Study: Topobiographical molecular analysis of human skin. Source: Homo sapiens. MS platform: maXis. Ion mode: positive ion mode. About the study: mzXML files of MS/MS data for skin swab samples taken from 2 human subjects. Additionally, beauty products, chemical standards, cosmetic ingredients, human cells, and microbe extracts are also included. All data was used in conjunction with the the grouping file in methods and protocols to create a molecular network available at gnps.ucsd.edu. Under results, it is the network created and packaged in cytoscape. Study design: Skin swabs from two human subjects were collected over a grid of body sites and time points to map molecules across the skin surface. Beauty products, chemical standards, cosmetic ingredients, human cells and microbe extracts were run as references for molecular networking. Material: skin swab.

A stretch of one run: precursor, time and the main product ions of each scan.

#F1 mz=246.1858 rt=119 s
132.102=29%,
144.099=21%,
187.097=100%,
193.083=14%,
197.128=13%,
199.184=17%,
201.128=12%,
203.039=14%,
221.046=13%,
244.134=17%

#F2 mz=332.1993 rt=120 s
105.034=19%,
120.080=28%,
137.062=13%,
149.059=100%,
150.062=9%,
167.070=19%,
205.094=10%,
315.122=16%,
316.123=9%,
328.873=9%

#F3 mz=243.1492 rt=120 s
93.073=16%,
132.101=35%,
144.045=13%,
144.106=14%,
153.093=14%,
169.130=15%,
187.097=23%,
197.127=100%,
216.036=13%,
224.119=13%

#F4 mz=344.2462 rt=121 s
105.033=25%,
125.060=10%,
153.058=11%,
163.075=100%,
164.079=7%,
181.053=6%,
185.080=25%,
214.122=7%,
327.203=32%,
328.204=10%

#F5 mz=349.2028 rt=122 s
110.036=17%,
125.058=26%,
153.057=14%,
154.060=29%,
185.081=100%,
186.084=14%,
199.186=10%,
213.051=10%,
324.947=12%,
327.151=13%

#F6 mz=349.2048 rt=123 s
110.072=8%,
153.055=13%,
154.060=14%,
171.113=8%,
185.080=100%,
186.082=8%,
306.042=8%,
318.287=7%,
322.179=7%,
329.230=8%

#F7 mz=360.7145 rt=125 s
105.035=55%,
106.037=18%,
110.069=17%,
163.075=100%,
164.078=23%,
167.072=23%,
342.203=18%,
343.153=33%,
356.190=15%,
356.440=18%

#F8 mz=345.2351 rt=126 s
105.033=41%,
153.055=15%,
163.076=72%,
164.080=22%,
185.082=100%,
186.124=12%,
187.109=23%,
214.119=33%,
229.120=12%,
246.146=29%

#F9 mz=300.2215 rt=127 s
122.036=17%,
133.087=21%,
134.090=9%,
137.060=100%,
177.112=34%,
239.149=11%,
257.251=9%,
273.109=14%,
283.175=42%,
284.182=18%

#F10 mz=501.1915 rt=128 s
137.060=98%,
138.069=69%,
143.125=100%,
199.108=59%,
304.118=59%,
452.516=62%,
452.943=64%,
467.221=62%,
471.254=64%,
499.235=93%

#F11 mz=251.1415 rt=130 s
109.104=79%,
163.119=97%,
174.058=79%,
178.028=93%,
179.000=93%,
185.049=90%,
192.106=100%,
194.056=90%,
215.110=79%,
233.068=93%

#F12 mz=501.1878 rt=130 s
137.058=100%,
173.130=45%,
210.095=45%,
258.114=45%,
271.075=58%,
297.144=45%,
301.092=45%,
320.095=47%,
453.167=47%,
457.172=45%

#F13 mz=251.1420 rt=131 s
98.976=85%,
163.073=71%,
164.077=68%,
166.084=76%,
186.089=71%,
189.089=82%,
205.082=74%,
216.004=71%,
243.118=76%,
249.110=100%

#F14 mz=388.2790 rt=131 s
116.072=14%,
133.086=25%,
177.112=47%,
201.121=14%,
213.159=15%,
221.141=22%,
262.116=17%,
371.228=100%,
372.229=19%,
373.228=14%

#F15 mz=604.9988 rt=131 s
241.138=32%,
309.140=31%,
328.156=29%,
337.101=31%,
360.209=52%,
365.134=100%,
366.129=26%,
594.785=37%,
601.715=26%,
602.287=29%

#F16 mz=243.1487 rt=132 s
95.052=9%,
129.066=27%,
132.103=57%,
141.068=10%,
141.092=11%,
153.090=12%,
197.129=100%,
198.131=12%,
225.121=10%,
241.141=17%

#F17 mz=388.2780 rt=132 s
106.042=8%,
129.105=11%,
133.086=31%,
165.059=8%,
177.112=14%,
197.132=8%,
208.137=8%,
327.201=18%,
371.229=100%,
372.236=30%

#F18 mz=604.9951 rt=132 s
251.122=56%,
261.110=56%,
286.135=75%,
313.108=58%,
337.100=64%,
337.153=100%,
365.140=78%,
457.214=97%,
502.233=70%,
599.294=75%

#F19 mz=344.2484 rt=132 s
105.033=65%,
133.086=16%,
163.075=100%,
164.078=19%,
185.082=37%,
187.108=22%,
214.116=45%,
246.142=41%,
327.202=33%,
328.186=33%

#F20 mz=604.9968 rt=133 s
182.082=77%,
227.113=42%,
240.130=39%,
328.129=39%,
337.656=50%,
365.136=100%,
598.952=46%,
599.291=66%,
599.631=57%,
601.332=39%

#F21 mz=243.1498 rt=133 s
95.050=9%,
113.061=13%,
129.066=23%,
132.102=84%,
153.094=12%,
169.131=20%,
197.128=100%,
198.130=15%,
199.184=11%,
241.139=18%

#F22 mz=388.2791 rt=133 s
110.072=14%,
133.086=37%,
149.099=14%,
177.113=27%,
188.075=13%,
207.136=22%,
265.162=13%,
298.184=17%,
371.228=100%,
372.229=36%

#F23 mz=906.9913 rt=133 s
137.075=84%,
298.136=84%,
347.155=94%,
417.171=87%,
463.455=87%,
475.205=87%,
570.259=100%,
663.259=81%,
793.715=84%,
900.889=84%

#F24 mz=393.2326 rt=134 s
120.077=43%,
149.056=53%,
167.073=45%,
185.166=59%,
187.144=51%,
209.080=100%,
210.079=43%,
233.163=49%,
295.164=43%,
303.085=51%

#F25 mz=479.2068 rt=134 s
178.062=36%,
182.055=24%,
185.081=41%,
194.057=23%,
197.078=40%,
209.081=68%,
227.091=100%,
263.096=26%,
281.103=70%,
293.105=25%

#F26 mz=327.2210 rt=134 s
107.047=44%,
118.082=38%,
133.084=57%,
136.075=75%,
227.073=38%,
267.268=48%,
285.280=68%,
297.114=54%,
321.854=59%,
325.169=100%

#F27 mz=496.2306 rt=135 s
125.061=13%,
133.051=19%,
153.053=20%,
154.060=19%,
185.082=100%,
208.034=12%,
209.079=16%,
227.094=18%,
281.101=18%,
299.115=18%

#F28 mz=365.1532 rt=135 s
120.084=21%,
167.070=100%,
185.080=17%,
235.088=17%,
243.098=23%,
243.140=24%,
313.109=16%,
320.999=18%,
350.144=21%,
363.160=30%

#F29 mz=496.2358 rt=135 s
125.058=21%,
133.049=29%,
153.054=33%,
154.065=23%,
185.081=100%,
209.081=42%,
227.092=35%,
281.105=37%,
299.115=23%,
317.121=22%

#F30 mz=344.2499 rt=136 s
105.033=40%,
133.086=39%,
163.075=87%,
164.077=20%,
177.112=30%,
185.081=13%,
187.108=15%,
283.172=16%,
327.201=100%,
328.205=14%
